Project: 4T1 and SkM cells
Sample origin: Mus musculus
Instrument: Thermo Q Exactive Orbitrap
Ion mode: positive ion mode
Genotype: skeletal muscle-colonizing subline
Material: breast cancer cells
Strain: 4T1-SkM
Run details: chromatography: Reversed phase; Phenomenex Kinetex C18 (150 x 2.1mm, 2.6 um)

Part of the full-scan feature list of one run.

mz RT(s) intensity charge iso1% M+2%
81.520 12 1.4e6 - - -
81.520 16 1.3e6 - - -
81.520 23 1.2e6 - - -
81.520 25 1.2e6 - - -
81.520 33 1.1e6 - - -
111.519 35 9.1e5 - - -
126.972 35 9.0e5 - - -
73.532 35 7.7e5 - - -
167.999 35 7.7e5 - - -
100.011 35 4.9e5 - - -
110.020 36 3.1e7 1 0 4
154.990 36 2.9e7 1 4 3
98.512 36 2.4e7 - - -
113.964 36 1.9e7 1 2 2
145.035 36 1.5e7 1 3 6
94.045 36 1.3e7 1 1 -
141.959 36 9.0e6 1 3 1
151.035 36 7.4e6 1 3 12
82.537 36 7.1e6 - - -
143.040 36 6.5e6 1 4 -
123.040 36 6.5e6 1 3 11
131.974 36 6.2e6 1 2 2
173.030 36 5.8e6 1 4 -
150.014 36 5.4e6 1 3 -
159.969 36 5.1e6 1 3 2
120.024 36 4.0e6 - - -
122.019 36 3.7e6 1 2 -
89.507 36 3.2e6 - - -
111.020 36 3.2e6 1 2 4
110.522 36 2.3e6 - - -
158.003 36 2.2e6 1 4 -
172.956 36 2.1e6 - - -
128.019 36 2.0e6 1 12 12
95.044 36 2.0e6 - - -
130.008 36 1.9e6 1 3 -
109.022 36 1.9e6 - - -
152.995 36 1.7e6 - - -
97.514 36 1.4e6 - - -
81.520 36 1.4e6 - - -
94.545 36 1.4e6 - - -
180.990 36 1.4e6 - - -
99.014 36 1.3e6 - - -
148.019 36 1.3e6 - - -
111.968 36 9.8e5 - - -
138.995 36 9.6e5 - - -
102.013 36 9.5e5 - - -
83.536 36 9.5e5 - - -
141.051 36 8.2e5 1 13 15
100.024 36 8.1e5 - - -
137.988 36 7.9e5 - - -
164.067 36 7.9e5 1 9 14
83.037 36 7.9e5 - - -
94.547 36 7.6e5 - - -
152.036 36 7.4e5 1 8 7
174.953 36 6.7e5 - - -
171.034 36 6.5e5 - - -
124.041 36 6.2e5 - - -
196.017 36 6.0e5 - - -
109.522 36 5.7e5 - - -
104.008 36 5.5e5 - - -
195.993 36 5.4e5 - - -
176.013 36 5.4e5 - - -
185.983 36 5.2e5 - - -
82.014 36 4.5e5 - - -
99.012 36 4.3e5 - - -
182.985 36 2.7e7 1 4 3
132.004 36 2.4e6 1 3 -
249.939 36 1.2e6 - - -
139.988 36 1.1e6 1 4 41
99.512 36 9.0e5 - - -
77.999 36 6.8e5 - - -
139.963 36 5.2e5 - - -
181.988 36 4.9e5 - - -
98.014 36 4.6e5 - - -
328.915 36 4.5e5 - - -
147.113 36 8.2e5 - - -
130.086 36 5.3e5 - - -
236.907 37 1.3e6 - - -
198.957 37 9.6e5 - - -
220.934 37 6.2e5 - - -
146.165 37 5.7e5 - - -
209.946 37 5.5e5 - - -
304.894 37 1.7e6 1 6 6
440.869 37 9.9e5 - - -
372.881 37 9.7e5 - - -
288.921 37 6.6e5 - - -
508.856 37 6.3e5 - - -
135.003 37 5.9e5 1 17 -
272.944 37 5.1e5 - - -
576.843 37 5.1e5 - - -
838.838 37 3.7e6 1 15 -
668.869 37 2.4e6 - - -
185.115 37 2.4e6 1 9 -
600.882 37 2.4e6 - - -
736.856 37 1.9e6 - - -
804.844 37 1.4e6 - - -
872.831 37 1.1e6 - - -
974.812 37 8.3e5 - - -
642.863 37 7.0e5 - - -
669.371 37 6.4e5 - - -
635.377 37 6.1e5 - - -
532.894 37 4.9e5 - - -
226.951 37 7.9e7 1 3 1
362.926 37 1.9e7 1 5 2
430.913 37 1.7e7 1 7 3
294.939 37 1.3e7 1 5 2
498.900 37 1.1e7 1 8 3
566.888 37 1.0e7 1 9 3
634.875 37 9.2e6 1 10 3
702.863 37 7.4e6 1 11 3
770.850 37 5.1e6 1 13 -
906.825 37 2.2e6 1 16 -
446.887 37 1.5e6 - - -
175.119 37 1.1e6 - - -
514.874 37 1.1e6 - - -
582.862 37 8.1e5 - - -
710.850 37 8.0e5 - - -
718.837 37 7.1e5 - - -
744.844 37 6.8e5 - - -
676.856 37 6.6e5 - - -
650.849 37 6.3e5 - - -
608.869 37 5.4e5 - - -
778.838 37 5.1e5 - - -
737.358 37 5.0e5 - - -
601.383 37 4.8e5 - - -
786.824 37 4.8e5 - - -
90.977 38 6.0e7 1 1 -
158.964 38 2.7e7 - - -
300.904 38 7.6e6 - - -
242.925 38 5.7e6 1 3 7
436.879 38 4.8e6 - - -
368.892 38 4.6e6 - - -
504.866 38 3.7e6 - - -
322.886 38 3.0e6 - - -
254.899 38 2.3e6 - - -
378.900 38 1.9e6 1 5 -
278.923 38 1.8e6 - - -
310.912 38 1.4e6 - - -
174.938 38 9.7e5 - - -
442.845 38 7.1e5 - - -
316.879 38 6.8e5 - - -
384.866 38 5.6e5 - - -
164.930 38 2.1e7 - - -
232.917 38 7.3e6 - - -
556.859 38 1.7e6 - - -
624.847 38 1.3e6 - - -
106.950 38 1.1e6 - - -
186.912 38 1.1e6 - - -
352.876 38 7.9e5 - - -
210.935 38 6.6e5 - - -
248.891 38 6.2e5 - - -
374.858 38 5.1e5 - - -
828.809 38 4.5e5 - - -
352.897 38 6.3e6 - - -
420.884 38 4.5e6 - - -
284.910 38 4.3e6 - - -
488.872 38 2.5e6 - - -
354.894 38 1.8e6 - - -
422.881 38 1.5e6 - - -
358.863 38 1.4e6 - - -
426.850 38 1.3e6 - - -
286.907 38 1.2e6 - - -
480.840 38 1.1e6 - - -
494.837 38 1.1e6 - - -
312.857 38 8.8e5 - - -
490.869 38 8.0e5 - - -
604.789 38 6.3e5 - - -
216.923 39 2.7e7 - - -
218.920 39 8.9e6 - - -
148.935 39 4.9e6 - - -
280.092 39 4.2e6 1 9 -
274.881 39 3.5e6 - - -
342.869 39 3.4e6 - - -
232.896 39 2.7e6 - - -
290.876 39 2.3e6 - - -
344.866 39 2.3e6 - - -
276.878 39 2.3e6 - - -
400.827 39 1.9e6 - - -
402.824 39 1.8e6 - - -
150.932 39 1.6e6 - - -
348.079 39 1.3e6 - - -
468.814 39 1.2e6 - - -
244.870 39 9.9e5 - - -
348.834 39 7.8e5 - - -
268.894 39 7.4e5 - - -
292.873 39 6.4e5 - - -
302.829 39 4.7e5 - - -
128.068 39 4.4e5 - - -
80.948 39 3.4e7 - - -
82.945 39 1.2e7 - - -
206.894 39 8.5e6 - - -
208.891 39 5.4e6 - - -
264.852 39 3.6e6 - - -
266.849 39 3.6e6 - - -
96.922 39 3.4e6 - - -
105.042 39 2.7e6 1 4 -
332.840 39 2.3e6 - - -
324.808 39 1.9e6 - - -
206.055 39 1.8e6 1 5 -
322.811 39 1.5e6 - - -
382.766 39 1.3e6 - - -
268.846 39 1.1e6 - - -
222.868 39 9.8e5 - - -
98.919 39 9.6e5 - - -
210.888 39 9.0e5 - - -
326.805 39 8.8e5 - - -
384.763 39 7.8e5 - - -
380.770 39 7.5e5 - - -
440.725 39 6.9e5 - - -
224.865 39 6.7e5 - - -
466.748 39 5.0e5 - - -
138.906 39 6.7e6 - - -
254.823 39 5.5e6 - - -
222.888 39 4.5e6 - - -
196.865 39 4.2e6 - - -
198.862 39 4.2e6 - - -
140.903 39 4.1e6 - - -
258.817 39 3.5e6 - - -
280.847 39 2.8e6 - - -
106.086 39 2.7e6 - - -
312.782 39 2.3e6 - - -
338.806 39 1.5e6 - - -
340.803 39 1.4e6 - - -
224.885 39 1.4e6 - - -
200.859 39 1.2e6 - - -
272.794 39 1.0e6 - - -
398.761 39 1.0e6 - - -
396.764 39 7.5e5 - - -
318.773 39 7.4e5 - - -
270.797 39 6.9e5 - - -
90.055 39 5.2e5 - - -
121.974 39 5.2e5 - - -
274.791 39 5.2e5 - - -
238.862 39 4.6e5 - - -
296.821 39 4.4e5 - - -
256.820 40 6.9e6 - - -
184.073 40 6.2e6 1 5 -
314.779 40 3.6e6 - - -
372.738 40 2.4e6 - - -
258.865 40 2.3e6 - - -
258.110 40 2.3e6 1 9 -
316.776 40 2.3e6 - - -
374.735 40 2.0e6 - - -
282.844 40 1.8e6 - - -
180.904 40 1.8e6 - - -
432.693 40 1.5e6 - - -
430.696 40 1.5e6 - - -
260.862 40 1.5e6 - - -
370.741 40 1.3e6 - - -
316.824 40 1.1e6 - - -
318.821 40 1.0e6 - - -
456.719 40 9.9e5 - - -
490.651 40 9.9e5 - - -
376.779 40 9.9e5 - - -
434.738 40 8.9e5 - - -
488.654 40 8.8e5 - - -
434.690 40 8.4e5 - - -
376.732 40 8.0e5 - - -
428.699 40 7.3e5 - - -
454.722 40 7.0e5 - - -
458.716 40 6.9e5 - - -
548.610 40 6.9e5 - - -
130.050 40 6.8e5 - - -
514.678 40 6.8e5 - - -
260.814 40 6.6e5 - - -
374.782 40 6.6e5 - - -
492.648 40 6.2e5 - - -
205.068 40 5.9e5 - - -
388.711 40 5.8e5 - - -
330.753 40 5.7e5 - - -
203.052 40 5.6e5 - - -
516.675 40 5.5e5 - - -
436.735 40 5.4e5 - - -
432.740 40 5.3e5 - - -
390.708 40 4.9e5 - - -
147.076 40 4.8e5 - - -
550.607 40 4.6e5 - - -
342.800 40 4.5e5 - - -
104.107 40 3.1e7 1 6 -
200.907 40 9.8e5 - - -
142.948 40 2.1e7 - - -
320.865 40 2.0e6 - - -
342.847 40 1.3e6 - - -
162.112 40 1.2e6 1 8 -
148.060 40 1.2e6 1 5 -
284.888 40 9.0e5 - - -
322.862 40 6.3e5 - - -
378.824 40 4.8e5 - - -
124.937 40 4.7e5 - - -
436.782 40 4.3e5 - - -
400.806 40 4.3e5 - - -
118.086 41 7.7e6 1 6 1
404.847 41 6.0e5 - - -
148.114 41 5.7e5 - - -
140.011 41 8.7e6 1 2 1
120.966 41 1.1e6 - - -
158.922 41 7.5e5 - - -
98.984 41 5.1e7 1 0 1
262.906 41 6.3e6 - - -
132.077 41 5.6e6 1 4 -
240.925 41 2.2e6 - - -
382.865 41 1.9e6 - - -
360.883 41 7.6e5 - - -
196.961 41 6.6e5 - - -
502.824 41 5.6e5 - - -
278.880 41 5.3e5 - - -
480.842 41 5.1e5 - - -
116.995 41 4.8e5 - - -
150.112 42 6.3e6 1 6 1
116.071 42 9.0e5 1 5 -
338.902 42 6.0e5 - - -
76.039 43 2.1e6 - - -
84.044 43 8.6e5 1 4 -
194.139 44 9.0e5 1 7 -
218.984 46 9.6e5 1 4 -
81.520 46 4.3e5 - - -
205.118 48 6.5e5 1 7 -
172.956 48 5.8e5 - - -
244.092 49 2.8e6 1 9 -
112.050 49 1.1e6 - - -
266.074 49 7.2e5 - - -
135.084 50 7.6e5 - - -
348.070 50 5.2e5 - - -
81.520 50 7.6e5 - - -
130.602 50 2.1e6 - - -
130.086 50 6.0e5 - - -
260.196 50 5.9e5 1 12 -
147.113 50 5.6e5 - - -
118.086 51 8.9e6 1 5 -
152.057 51 6.6e6 1 5 -
72.081 51 1.6e6 1 4 -
136.062 51 1.3e6 1 5 -
174.039 51 5.2e5 - - -
194.139 52 2.4e7 1 8 1
169.595 52 5.5e5 - - -
134.081 53 8.7e5 - - -
123.055 53 4.5e7 1 6 -
137.046 53 4.5e7 1 5 1
308.091 53 2.8e7 1 10 4
150.058 53 2.0e7 1 5 -
307.083 53 9.2e6 2 23 -
133.032 53 5.5e6 - - -
113.034 53 3.3e6 1 5 11
86.096 53 2.9e6 - - -
189.123 53 2.6e6 - - -
144.605 53 2.6e6 - - -
147.594 53 2.3e6 - - -
175.108 53 2.1e6 1 6 -
175.119 53 2.0e6 1 5 -
159.028 53 2.0e6 - - -
330.073 53 1.5e6 1 9 -
204.123 53 1.4e6 - - -
288.203 53 1.2e6 - - -
193.068 53 1.2e6 - - -
170.081 53 1.1e6 - - -
190.796 53 1.1e6 3 31 -
246.145 53 1.0e6 1 10 -
613.159 53 8.6e5 1 25 -
269.113 53 8.4e5 - - -
104.053 53 8.3e5 - - -
192.159 53 6.9e5 - - -
294.181 53 6.4e5 - - -
215.016 53 6.3e5 1 15 -
130.086 53 6.1e5 - - -
138.043 53 5.0e5 - - -
147.113 53 4.6e5 - - -
310.139 53 4.6e5 - - -
247.129 53 4.3e5 - - -
238.165 54 8.5e6 1 10 -
130.050 54 4.7e6 - - -
74.096 54 3.9e6 1 3 -
219.134 54 2.6e6 1 9 -
245.077 54 1.3e6 - - -
120.081 54 1.3e6 - - -
213.123 54 8.8e5 - - -
269.160 54 5.8e5 - - -
260.160 54 5.0e5 - - -
152.076 54 4.6e5 - - -
182.081 54 1.0e7 1 9 -
268.104 54 3.9e6 1 10 -
136.076 54 2.1e6 1 7 -
165.055 54 1.9e6 1 8 -
81.520 54 7.4e5 - - -
161.597 55 1.7e6 2 14 -
141.959 55 4.6e5 - - -
205.118 55 5.1e5 - - -
260.160 56 1.7e6 1 11 -
284.099 56 3.5e6 1 9 -
152.057 56 1.8e6 1 4 -
137.046 57 2.4e7 1 5 -
269.088 57 8.3e6 1 9 1
291.069 57 2.1e6 1 10 -
238.165 57 4.6e5 - - -
111.039 57 2.6e6 - - -
178.107 58 2.6e6 1 6 -
200.089 58 2.0e6 1 6 -
116.071 58 9.7e5 1 4 -
150.113 58 4.9e5 1 5 -
81.520 58 9.7e5 - - -
132.102 58 1.7e7 1 6 -
